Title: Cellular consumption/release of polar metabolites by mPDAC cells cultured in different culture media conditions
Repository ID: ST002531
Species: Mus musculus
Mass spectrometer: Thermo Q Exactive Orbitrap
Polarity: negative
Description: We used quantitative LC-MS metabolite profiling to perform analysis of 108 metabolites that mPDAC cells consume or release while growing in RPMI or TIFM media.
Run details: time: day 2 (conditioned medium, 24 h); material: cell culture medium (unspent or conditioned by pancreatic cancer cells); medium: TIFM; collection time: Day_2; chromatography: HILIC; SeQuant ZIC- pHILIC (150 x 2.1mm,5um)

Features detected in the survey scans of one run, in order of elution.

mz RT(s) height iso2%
637.954 711 3.0e4 -
199.474 711 2.9e4 -
151.027 711 2.7e4 -
195.074 711 2.7e4 -
237.994 711 2.1e4 -
195.994 711 2.1e4 -
282.965 713 7.8e4 -
668.561 713 2.0e4 -
523.061 714 1.0e5 -
273.015 714 2.5e4 -
74.025 714 2.1e4 -
163.026 714 2.1e4 -
357.003 715 2.1e5 -
469.048 715 3.2e4 -
393.047 715 3.1e4 -
545.043 715 3.0e4 -
166.977 715 2.8e4 -
416.969 716 8.3e4 -
113.056 716 6.8e4 -
415.982 716 3.2e4 -
324.922 716 3.1e4 -
349.004 716 2.8e4 -
435.069 716 2.7e4 -
306.079 716 2.1e4 -
138.021 716 2.0e4 -
154.976 717 1.7e5 -
76.971 717 1.5e5 -
156.983 717 9.9e4 -
445.019 717 6.7e4 -
212.039 717 5.6e4 -
519.056 717 5.3e4 -
511.970 717 4.8e4 -
265.045 717 3.7e4 -
281.007 717 3.2e4 -
707.101 717 2.3e4 -
361.032 717 2.0e4 -
127.949 717 2.0e4 -
340.943 719 2.5e5 -
226.944 719 2.0e5 -
244.954 719 9.0e4 -
436.932 719 9.0e4 -
444.918 719 8.5e4 -
180.054 719 7.1e4 -
447.067 719 7.0e4 -
232.954 719 6.1e4 -
378.985 719 4.8e4 -
685.119 719 3.7e4 -
234.961 719 3.1e4 -
423.936 719 2.7e4 -
512.967 719 2.7e4 -
160.964 719 2.6e4 -
440.977 719 2.5e4 -
157.052 719 2.2e4 -
343.954 719 2.1e4 -
358.006 719 2.0e4 -
366.940 720 2.3e5 9
288.962 720 2.1e5 -
358.954 720 1.9e5 -
365.944 720 7.1e4 -
588.947 720 3.6e4 -
637.941 720 3.0e4 -
310.933 720 2.3e4 -
361.964 720 2.1e4 -
522.896 720 2.0e4 -
510.969 721 2.0e5 -
287.965 721 5.6e4 -
492.958 721 4.8e4 -
514.909 721 2.6e4 -
196.905 721 2.6e4 -
291.972 721 2.5e4 -
414.981 722 2.0e5 -
76.971 722 1.5e5 -
418.922 722 6.3e4 -
94.972 722 2.3e4 -
229.954 722 2.1e4 -
276.094 722 2.0e4 -
359.954 723 2.3e4 -
236.912 725 2.8e4 -
334.987 725 2.2e4 -
275.091 726 1.7e5 -
221.033 726 1.5e5 -
137.942 726 4.7e4 -
143.036 726 3.2e4 -
116.036 726 3.0e4 -
423.970 726 3.0e4 -
210.903 726 2.1e4 -
84.007 726 2.0e4 -
332.901 727 6.0e4 -
125.025 727 3.6e4 -
440.136 727 2.0e4 -
277.966 728 4.3e4 -
119.000 728 2.8e4 -
132.869 728 2.6e4 -
170.993 728 2.6e4 -
485.138 728 2.3e4 -
410.879 728 2.0e4 -
170.998 730 1.8e5 -
135.946 730 1.7e5 -
276.105 730 1.2e5 -
350.097 730 8.0e4 -
